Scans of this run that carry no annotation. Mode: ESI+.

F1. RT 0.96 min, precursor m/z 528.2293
246.135 1.00
200.129 0.38
228.125 0.18
247.137 0.17
218.141 0.12
115.040 0.12
264.147 0.06
97.029 0.05
210.116 0.05
131.058 0.05
464.209 0.04
378.174 0.04

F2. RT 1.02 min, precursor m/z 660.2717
246.135 1.00
378.176 0.26
200.128 0.21
264.146 0.19
133.051 0.15
247.140 0.11
218.138 0.10
211.061 0.09
189.096 0.08
228.123 0.08
115.038 0.06
97.025 0.06
510.218 0.06
360.162 0.05
229.072 0.05
171.075 0.04
132.102 0.04
102.058 0.04

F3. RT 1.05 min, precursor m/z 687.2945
559.235 1.00
462.184 0.32
687.290 0.19
152.058 0.16
387.147 0.14
541.224 0.12
454.204 0.11
155.080 0.10
397.166 0.10
115.050 0.10
302.125 0.09
171.072 0.09
176.992 0.09
560.238 0.09
444.184 0.08
616.252 0.08
503.204 0.08
246.135 0.08
163.076 0.07
136.064 0.07
127.086 0.07
612.255 0.07
488.140 0.07
300.124 0.07
396.191 0.07
561.227 0.07
525.229 0.06
331.123 0.06

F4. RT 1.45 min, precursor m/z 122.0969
105.071 1.00
103.056 0.51
77.039 0.26
79.054 0.26
105.045 0.09
95.049 0.08
106.073 0.07
104.059 0.06
102.047 0.05
91.053 0.05

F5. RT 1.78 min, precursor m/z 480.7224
201.125 1.00
86.098 0.51
156.079 0.40
329.162 0.27
229.118 0.24
129.101 0.21
189.083 0.19
370.143 0.18
377.200 0.17
110.072 0.17
147.082 0.16
443.210 0.16
286.138 0.15
175.137 0.15
193.096 0.15
246.157 0.14
295.142 0.13
152.054 0.13
216.123 0.13
307.074 0.13
229.155 0.13
249.160 0.13
84.084 0.12
112.087 0.12
119.087 0.12
233.068 0.12
346.899 0.12
120.082 0.12

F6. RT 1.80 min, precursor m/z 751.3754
751.371 1.00
301.185 0.36
244.168 0.23
276.116 0.18
556.619 0.17
127.037 0.16
488.750 0.16
513.232 0.15
380.159 0.14
243.082 0.14
242.115 0.14
84.081 0.13
712.386 0.12
469.665 0.12
535.068 0.11
537.753 0.11
680.297 0.11
423.192 0.11
406.176 0.10
429.179 0.10
124.049 0.10
513.177 0.10
288.200 0.10
687.905 0.10
309.055 0.09
365.172 0.09
468.212 0.09
490.231 0.09

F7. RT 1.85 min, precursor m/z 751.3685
751.376 1.00
301.187 0.43
244.167 0.35
423.206 0.21
274.181 0.16
283.105 0.14
411.210 0.12
189.088 0.12
341.182 0.12
538.965 0.10
580.097 0.10
468.214 0.10
376.178 0.10
351.138 0.10
716.017 0.09
226.085 0.09
463.248 0.09
555.085 0.09
301.132 0.08
718.553 0.08
129.100 0.08
605.755 0.08
389.183 0.08
514.532 0.08
463.118 0.08
707.211 0.08
690.349 0.08
234.110 0.07

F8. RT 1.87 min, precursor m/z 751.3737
751.376 1.00
301.186 0.24
526.292 0.15
490.672 0.13
226.155 0.11
380.165 0.10
242.117 0.09
512.193 0.09
237.129 0.08
112.056 0.08
602.228 0.08
479.265 0.08
186.133 0.08
497.709 0.08
442.086 0.08
543.127 0.08
321.151 0.07
336.113 0.07
307.025 0.07
326.181 0.07
395.162 0.07
302.188 0.07
451.186 0.07
452.190 0.07
468.208 0.07
571.172 0.07
166.078 0.07
244.102 0.07

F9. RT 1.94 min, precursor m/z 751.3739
751.377 1.00
301.186 0.18
451.196 0.11
380.155 0.09
244.169 0.09
283.106 0.08
129.102 0.08
526.305 0.08
256.136 0.04
155.083 0.04
372.227 0.04
283.176 0.04
648.627 0.04
612.228 0.04
84.083 0.04
468.210 0.04
470.286 0.04
430.014 0.03
245.166 0.03
361.065 0.03
381.152 0.03
319.206 0.03
565.153 0.03
660.958 0.03
208.091 0.03
226.158 0.03
298.007 0.03
396.224 0.03

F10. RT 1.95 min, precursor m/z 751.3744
751.374 1.00
380.164 0.15
301.194 0.14
226.121 0.10
526.303 0.09
244.165 0.09
226.160 0.08
469.277 0.08
283.108 0.07
127.086 0.07
155.081 0.06
527.313 0.06
97.027 0.05
301.154 0.04
520.095 0.04
433.182 0.04
670.938 0.04
451.194 0.04
413.098 0.04
381.163 0.04
524.284 0.04
352.163 0.04
644.187 0.04
749.483 0.04
201.037 0.03
577.694 0.03
571.165 0.03
703.845 0.03

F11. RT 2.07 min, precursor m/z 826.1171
622.028 1.00
188.071 0.59
205.097 0.18
623.032 0.18
189.075 0.06
206.103 0.04

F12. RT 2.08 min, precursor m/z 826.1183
622.029 1.00
188.071 0.41
623.029 0.19
205.097 0.12
189.076 0.06

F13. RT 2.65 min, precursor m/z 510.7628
188.071 1.00
205.098 0.42
159.093 0.20
129.104 0.14
86.097 0.14
211.146 0.13
84.082 0.13
399.239 0.10
189.078 0.09
183.150 0.09
197.131 0.09
316.139 0.08
146.060 0.08
213.122 0.07
404.198 0.07
120.083 0.07
206.097 0.07
244.128 0.06
424.247 0.06
295.151 0.06
475.256 0.06
318.176 0.06
311.172 0.06
136.076 0.06
169.093 0.06
237.125 0.06
386.199 0.06
152.142 0.06

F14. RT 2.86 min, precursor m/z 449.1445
195.029 1.00
263.055 0.89
245.049 0.83
303.089 0.54
219.029 0.50
177.058 0.48
86.095 0.47
183.149 0.28
153.017 0.27
171.030 0.23
136.078 0.23
145.030 0.22
120.083 0.20
196.035 0.19
116.069 0.19
197.041 0.19
395.065 0.18
203.037 0.18
195.151 0.17
369.097 0.17
425.211 0.17
180.025 0.16
345.099 0.16
195.074 0.16
242.115 0.16
129.099 0.16
317.028 0.15
159.094 0.15

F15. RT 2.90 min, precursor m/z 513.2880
245.115 1.00
342.182 0.37
171.150 0.34
455.266 0.26
120.082 0.22
217.136 0.20
472.294 0.17
427.268 0.14
343.183 0.14
84.046 0.14
199.147 0.12
246.120 0.11
358.215 0.10
227.103 0.09
486.271 0.09
456.273 0.09
86.098 0.08
195.116 0.07
181.101 0.06
375.242 0.06
428.274 0.06
425.218 0.05
167.119 0.05
199.108 0.05
101.071 0.05
209.092 0.05
126.055 0.05
355.169 0.05

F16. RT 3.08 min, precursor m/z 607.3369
230.115 1.00
86.097 0.50
365.218 0.31
129.105 0.30
227.102 0.24
216.102 0.23
303.088 0.21
399.220 0.21
120.084 0.21
337.218 0.20
269.122 0.19
102.057 0.17
226.117 0.17
229.119 0.17
236.074 0.17
231.120 0.16
582.366 0.16
585.218 0.16
591.635 0.16
165.113 0.15
183.144 0.15
231.136 0.15
293.132 0.15
509.125 0.15
252.145 0.14
359.222 0.14
491.228 0.14
550.281 0.14

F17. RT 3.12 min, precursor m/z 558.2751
86.097 1.00
245.128 0.60
227.101 0.55
136.074 0.36
455.267 0.30
189.089 0.29
503.281 0.29
555.336 0.29
327.129 0.28
244.130 0.25
120.083 0.23
344.182 0.22
530.250 0.20
324.227 0.20
437.680 0.19
101.072 0.18
404.180 0.18
554.342 0.18
517.885 0.17
167.120 0.17
259.149 0.17
186.100 0.17
379.212 0.16
383.204 0.16
157.111 0.15
530.284 0.15
199.094 0.15
299.145 0.15

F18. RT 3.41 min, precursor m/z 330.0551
311.080 1.00
156.076 0.73
219.076 0.45
245.106 0.44
194.162 0.42
330.052 0.42
120.068 0.38
295.108 0.36
121.064 0.35
171.151 0.33
222.984 0.31
227.032 0.31
141.027 0.29
147.045 0.29
284.124 0.29
156.011 0.28
108.041 0.27
266.252 0.27
282.156 0.27
328.155 0.27
214.057 0.26
224.902 0.26
232.091 0.23
240.140 0.23
244.927 0.22
290.067 0.22
205.058 0.20
259.029 0.20

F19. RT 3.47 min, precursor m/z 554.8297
86.097 1.00
223.112 0.78
247.147 0.73
231.175 0.51
227.102 0.49
369.720 0.49
120.083 0.45
267.136 0.45
330.180 0.45
406.077 0.44
412.737 0.41
538.020 0.41
420.233 0.35
115.084 0.34
261.148 0.34
441.299 0.31
229.158 0.31
232.169 0.31
245.127 0.31
299.088 0.29
320.985 0.28
429.985 0.28
195.115 0.27
295.140 0.27
395.077 0.27
552.414 0.27
499.257 0.27
199.180 0.25

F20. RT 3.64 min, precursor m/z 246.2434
246.246 1.00
88.077 0.26
228.230 0.12
102.095 0.10
212.070 0.06
106.085 0.06
213.074 0.05
216.931 0.05
176.149 0.05
228.053 0.05
154.073 0.05
159.083 0.04
185.228 0.04
203.048 0.04
161.079 0.04
156.077 0.04
157.093 0.04
200.067 0.04
216.051 0.04
144.070 0.04
182.060 0.03
185.082 0.03
166.047 0.03
201.042 0.03
173.086 0.03
134.077 0.03
103.102 0.03
164.985 0.03

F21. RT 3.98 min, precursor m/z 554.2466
554.246 1.00
536.234 0.14
518.231 0.04
537.242 0.03
184.074 0.01
424.960 0.01
149.041 0.01
519.249 0.01
320.243 0.01
538.243 0.01
147.998 0.01
474.731 0.01
213.069 0.01
257.981 0.01
499.448 0.01
506.247 0.01
327.132 0.01
500.733 0.01
270.140 0.01
499.233 0.01
224.943 0.01
456.131 0.01
240.159 0.01
548.543 0.01
213.160 0.01
284.019 0.01
428.060 0.01
277.093 0.01

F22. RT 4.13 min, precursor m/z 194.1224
135.046 1.00
107.050 0.46
136.047 0.29
105.042 0.20
188.928 0.11
120.082 0.10
136.935 0.10
79.056 0.10
134.072 0.10
94.943 0.09
152.119 0.08
153.140 0.08
170.915 0.08
176.004 0.07
186.918 0.07
82.933 0.06
108.053 0.06
115.883 0.04

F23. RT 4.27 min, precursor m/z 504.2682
504.261 1.00
486.248 0.13
431.300 0.12
298.048 0.10
348.667 0.10
191.123 0.09
86.096 0.08
502.306 0.08
205.988 0.08
458.241 0.07
173.130 0.07
497.248 0.06
331.082 0.06
305.993 0.06
460.245 0.06
487.255 0.06
456.234 0.06
460.273 0.06
461.277 0.06
362.958 0.06
382.929 0.06
454.230 0.06
120.079 0.05
287.089 0.05
468.232 0.05
476.210 0.05
360.154 0.05
380.216 0.05

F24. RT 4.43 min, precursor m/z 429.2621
429.261 1.00
230.051 0.09
388.133 0.07
90.980 0.07
427.242 0.07
268.133 0.06
330.057 0.06
346.072 0.06
409.250 0.06
133.064 0.06
270.109 0.06
293.219 0.06
95.091 0.05
289.060 0.05
337.048 0.05
374.842 0.05
427.305 0.05
261.025 0.05
351.185 0.05
372.261 0.05
86.096 0.05
135.068 0.05
325.218 0.05
279.229 0.05
335.032 0.05
427.205 0.05
252.952 0.04
319.006 0.04

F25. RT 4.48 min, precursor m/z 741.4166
380.158 1.00
283.105 0.77
255.113 0.58
381.160 0.25
284.102 0.23
140.069 0.16
339.914 0.14
497.580 0.13
231.174 0.13
543.817 0.13
382.181 0.13
519.153 0.13
163.002 0.12
331.170 0.12
407.088 0.12
572.698 0.12
440.917 0.12
531.025 0.12
368.893 0.12
680.172 0.12
738.426 0.12
409.495 0.11
577.991 0.11
629.707 0.11
369.253 0.11
577.416 0.11
617.027 0.11
243.941 0.10

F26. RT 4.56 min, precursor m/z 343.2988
240.233 1.00
241.244 0.13
300.987 0.12
111.088 0.10
95.090 0.09
188.033 0.09
132.887 0.09
314.079 0.09
155.068 0.08
191.007 0.08
319.242 0.08
135.065 0.07
183.175 0.06
296.831 0.06
190.951 0.06
196.996 0.06
304.144 0.06
317.713 0.06
98.989 0.06
157.081 0.06
308.116 0.06
273.166 0.05
162.915 0.05
197.033 0.04

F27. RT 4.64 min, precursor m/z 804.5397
804.542 1.00
545.300 0.12
802.524 0.11
217.088 0.10
536.321 0.10
562.170 0.09
81.032 0.09
527.772 0.09
694.271 0.09
635.171 0.09
509.227 0.08
228.136 0.08
349.845 0.08
503.689 0.08
612.112 0.08
233.166 0.08
784.527 0.08
598.210 0.07
767.786 0.07
134.018 0.07
136.921 0.07
531.794 0.07
542.813 0.07
590.036 0.07
661.858 0.07
299.141 0.07
606.805 0.07
262.927 0.07

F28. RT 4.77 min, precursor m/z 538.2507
538.254 1.00
184.074 0.48
520.240 0.26
104.106 0.23
86.099 0.20
521.250 0.20
385.307 0.13
286.951 0.11
465.246 0.10
404.871 0.10
502.220 0.09
404.958 0.09
503.250 0.08
282.156 0.08
318.894 0.07
455.299 0.07
106.007 0.07
200.124 0.07
424.994 0.07
328.889 0.06
362.264 0.06
485.188 0.06
267.092 0.06
365.891 0.06
443.117 0.06
519.810 0.06
400.215 0.06
518.320 0.06

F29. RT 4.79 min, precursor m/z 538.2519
538.251 1.00
502.230 0.22
520.248 0.14
184.074 0.11
521.240 0.11
529.343 0.07
185.077 0.07
170.075 0.06
187.087 0.05
519.246 0.05
418.444 0.05
127.017 0.05
519.333 0.04
209.138 0.04
334.992 0.04
86.101 0.04
167.054 0.04
294.982 0.04
356.893 0.04
434.238 0.04
156.947 0.04
292.062 0.04
293.212 0.04
385.847 0.04
341.171 0.03
404.713 0.03
125.001 0.03
503.236 0.03

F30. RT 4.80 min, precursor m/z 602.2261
544.271 1.00
578.248 0.28
545.271 0.26
271.039 0.12
401.217 0.08
538.236 0.08
499.598 0.07
465.294 0.07
496.705 0.07
258.119 0.07
317.109 0.07
526.262 0.07
488.260 0.07
560.234 0.07
80.948 0.06
240.113 0.06
339.173 0.06
159.075 0.06
579.271 0.06
102.129 0.05
558.221 0.05
559.020 0.05
420.352 0.05
544.210 0.05
431.793 0.05
489.936 0.05
259.123 0.05
475.885 0.05

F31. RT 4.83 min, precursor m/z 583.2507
297.126 1.00
583.246 0.58
298.129 0.14
390.181 0.14
102.057 0.10
311.135 0.09
300.112 0.09
299.138 0.08
554.220 0.08
99.990 0.07
363.120 0.07
524.694 0.07
393.122 0.06
300.151 0.06
530.505 0.06
169.080 0.06
178.997 0.06
436.766 0.06
270.841 0.06
525.260 0.06
559.285 0.06
441.807 0.06
539.240 0.06
240.115 0.06
452.234 0.06
530.216 0.06
120.084 0.05
173.076 0.05

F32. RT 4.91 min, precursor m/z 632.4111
355.264 1.00
356.267 0.26
465.254 0.22
447.245 0.19
431.275 0.19
373.274 0.17
483.264 0.07
374.279 0.06
337.250 0.06
466.255 0.05
432.278 0.05
448.248 0.05

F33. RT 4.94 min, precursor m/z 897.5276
489.236 1.00
491.234 0.40
490.238 0.35
80.948 0.22
453.256 0.21
492.237 0.12
861.535 0.09
431.274 0.08
489.304 0.07
432.278 0.07
454.262 0.06
409.180 0.04
449.289 0.04

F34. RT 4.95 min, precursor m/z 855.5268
855.533 1.00
447.247 0.56
465.251 0.44
453.257 0.30
414.308 0.12
432.314 0.11
432.279 0.11
466.248 0.10
431.272 0.10
356.260 0.09
483.268 0.09
84.047 0.09
448.251 0.09
484.270 0.07
454.258 0.07
651.880 0.07
345.225 0.06
195.111 0.05
650.824 0.05
548.249 0.05
650.381 0.05
450.159 0.05
482.501 0.05
651.407 0.05
198.130 0.05
344.199 0.04
507.685 0.04
661.354 0.04

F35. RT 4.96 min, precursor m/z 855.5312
855.528 1.00
465.251 0.74
414.300 0.58
447.251 0.46
483.264 0.32
448.241 0.27
432.311 0.18
453.262 0.13
415.296 0.10
431.279 0.10
466.254 0.10
355.260 0.09
469.256 0.09
310.213 0.08
451.322 0.08
853.650 0.08
391.254 0.07
501.266 0.07
433.308 0.07
450.235 0.07
621.367 0.07
466.209 0.06
449.272 0.06
717.345 0.06
753.503 0.06
341.767 0.06
108.092 0.06
256.175 0.05

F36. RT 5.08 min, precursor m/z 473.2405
449.258 1.00
431.273 0.65
431.244 0.57
413.237 0.45
120.081 0.39
398.267 0.36
397.289 0.34
80.949 0.31
112.114 0.27
276.838 0.26
184.906 0.23
390.046 0.23
218.078 0.22
410.952 0.22
402.048 0.21
411.107 0.21
185.097 0.20
203.179 0.20
321.136 0.20
353.222 0.19
107.966 0.18
360.944 0.18
364.967 0.18
237.086 0.17
351.805 0.17
246.131 0.17
226.906 0.14
307.933 0.14

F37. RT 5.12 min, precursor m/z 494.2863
494.286 1.00
465.256 0.16
184.074 0.09
97.069 0.08
128.953 0.08
124.012 0.08
454.255 0.08
258.848 0.07
152.101 0.06
356.172 0.06
370.886 0.06
298.094 0.06
352.164 0.06
80.953 0.06
184.109 0.06
215.185 0.06
309.962 0.06
90.980 0.06
311.965 0.06
97.028 0.05
184.970 0.05
244.914 0.05
466.288 0.05
450.896 0.05
329.913 0.05
220.932 0.04
447.237 0.04
368.882 0.04

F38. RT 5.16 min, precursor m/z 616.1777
616.173 1.00
557.166 0.91
540.008 0.54
393.963 0.42
558.163 0.36
559.176 0.28
413.975 0.25
415.964 0.19
250.914 0.18
496.923 0.17
550.948 0.17
558.001 0.16
477.985 0.16
457.988 0.16
198.869 0.15
157.066 0.14
135.001 0.14
315.977 0.14
314.867 0.13
447.788 0.12
245.186 0.12
84.082 0.11
274.769 0.11
295.141 0.11
326.081 0.11
204.968 0.11
438.196 0.11
481.196 0.11

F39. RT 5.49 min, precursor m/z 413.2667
413.270 1.00
119.087 0.12
81.071 0.08
135.091 0.08
354.875 0.08
205.042 0.07
227.183 0.07
110.065 0.07
350.118 0.07
82.936 0.06
382.356 0.06
316.819 0.06
280.108 0.06
300.005 0.06
169.026 0.06
257.023 0.05
291.164 0.05
247.933 0.04
296.907 0.04

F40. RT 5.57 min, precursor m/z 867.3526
453.167 1.00
454.162 0.15
320.885 0.14
463.968 0.14
216.096 0.13
435.111 0.13
770.864 0.12
249.118 0.11
493.275 0.11
809.913 0.11
705.906 0.10
666.001 0.10
262.074 0.09
133.987 0.09
184.073 0.09
442.070 0.09
629.082 0.09
579.699 0.09
761.758 0.09
580.647 0.09
608.002 0.09
528.840 0.08
203.063 0.08
360.224 0.08
392.887 0.08
643.000 0.08
661.107 0.08
853.460 0.08

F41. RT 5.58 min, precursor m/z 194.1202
135.044 1.00
107.050 0.48
188.922 0.15
108.052 0.12
81.038 0.11
75.920 0.10
95.051 0.09
136.932 0.09
167.063 0.09
80.049 0.09
118.965 0.08
129.073 0.08
135.021 0.08
144.976 0.07
176.998 0.07
154.071 0.07
190.916 0.07
104.062 0.07
109.902 0.07
99.988 0.06
170.911 0.04
136.893 0.04

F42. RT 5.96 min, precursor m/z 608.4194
357.279 1.00
358.284 0.29
449.258 0.16
431.249 0.12
447.243 0.10
450.263 0.08
467.266 0.06
412.272 0.06
429.233 0.06
402.263 0.05
465.249 0.05
339.270 0.04

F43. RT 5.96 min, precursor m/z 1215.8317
823.539 1.00
824.542 0.45
821.521 0.19
829.556 0.16
825.546 0.14
827.539 0.11
822.525 0.10
437.264 0.09
435.248 0.07
431.260 0.07
828.545 0.05
826.548 0.04

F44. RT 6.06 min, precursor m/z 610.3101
483.245 1.00
484.251 0.38
542.324 0.38
104.107 0.29
184.076 0.14
543.329 0.14
358.280 0.13
337.277 0.13
456.423 0.11
597.562 0.10
479.255 0.10
399.327 0.10
422.771 0.10
312.905 0.09
576.324 0.09
498.261 0.08
607.872 0.08
439.717 0.08
450.179 0.07
509.102 0.07
579.220 0.07
305.937 0.07
463.137 0.07
534.893 0.07
300.012 0.07
539.998 0.07
562.278 0.07
563.236 0.07

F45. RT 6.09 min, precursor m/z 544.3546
483.248 1.00
104.108 0.45
146.983 0.36
484.253 0.29
542.322 0.18
184.073 0.13
337.274 0.11
86.096 0.06
338.271 0.04

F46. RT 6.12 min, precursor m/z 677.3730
677.369 1.00
515.316 0.21
104.106 0.17
226.945 0.14
483.246 0.14
388.852 0.11
373.163 0.09
305.025 0.09
433.455 0.09
475.217 0.08
529.179 0.07
200.964 0.07
460.862 0.07
627.997 0.07
400.836 0.07
485.207 0.07
322.872 0.06
356.273 0.06
388.896 0.06
518.315 0.06
200.950 0.06
282.278 0.06
346.020 0.06
425.177 0.06
309.045 0.06
542.328 0.06
478.916 0.05
291.982 0.05

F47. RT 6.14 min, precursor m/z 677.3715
677.373 1.00
427.153 0.44
201.968 0.19
121.954 0.18
543.325 0.15
265.969 0.13
515.314 0.13
200.956 0.12
337.143 0.11
104.109 0.11
403.286 0.11
417.814 0.11
484.789 0.11
296.017 0.11
516.320 0.10
438.202 0.09
495.241 0.09
522.240 0.09
601.197 0.09
156.076 0.09
618.067 0.09
563.417 0.09
262.081 0.08
388.896 0.08
656.154 0.08
374.852 0.08
553.025 0.08
461.215 0.08

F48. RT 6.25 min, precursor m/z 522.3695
184.074 1.00
104.108 0.16
460.253 0.16
125.001 0.09
185.078 0.08

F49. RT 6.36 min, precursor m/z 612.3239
485.264 1.00
486.267 0.49
104.106 0.36
544.343 0.24
200.955 0.23
341.203 0.21
86.098 0.14
547.383 0.13
315.243 0.12
507.212 0.11
339.289 0.10
545.352 0.10
463.199 0.10
184.068 0.10
363.812 0.09
541.163 0.09
146.978 0.09
342.224 0.08
115.051 0.08
226.953 0.08
296.887 0.08
483.894 0.08
423.984 0.07
488.813 0.07
541.347 0.07
349.812 0.07
529.206 0.07
254.956 0.07

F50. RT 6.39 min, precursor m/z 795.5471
795.539 1.00
184.080 0.18
210.939 0.14
390.878 0.13
539.326 0.13
497.268 0.12
293.212 0.12
362.843 0.12
131.069 0.11
667.965 0.11
264.275 0.11
282.896 0.10
406.764 0.10
503.146 0.10
252.875 0.10
384.945 0.10
753.189 0.09
787.491 0.09
789.958 0.09
465.191 0.09
590.242 0.09
198.955 0.09
503.037 0.09
480.915 0.08
121.029 0.08
196.141 0.08
336.928 0.08
158.965 0.08

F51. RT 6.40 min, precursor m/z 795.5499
795.545 1.00
200.964 0.14
561.288 0.12
204.093 0.11
636.445 0.11
86.095 0.10
281.145 0.09
275.094 0.09
141.069 0.09
342.153 0.09
85.097 0.08
90.974 0.08
316.878 0.08
456.202 0.08
406.225 0.07
701.959 0.07
333.887 0.07
588.749 0.07
488.822 0.07
620.167 0.07
424.727 0.07
226.957 0.07
546.895 0.07
164.929 0.07
265.896 0.06
461.257 0.06
542.990 0.06
545.781 0.06

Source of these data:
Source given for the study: multiple bacteria species
MS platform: maXis
Study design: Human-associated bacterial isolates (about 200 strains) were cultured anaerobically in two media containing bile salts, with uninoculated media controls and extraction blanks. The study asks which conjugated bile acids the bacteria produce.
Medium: fecal culture medium with bile salts
Method: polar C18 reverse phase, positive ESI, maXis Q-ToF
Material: bacterial culture
Time: 72 h anaerobic incubation
Extract: methanol
Strain: Clostridium sp. KLE 1755
Study: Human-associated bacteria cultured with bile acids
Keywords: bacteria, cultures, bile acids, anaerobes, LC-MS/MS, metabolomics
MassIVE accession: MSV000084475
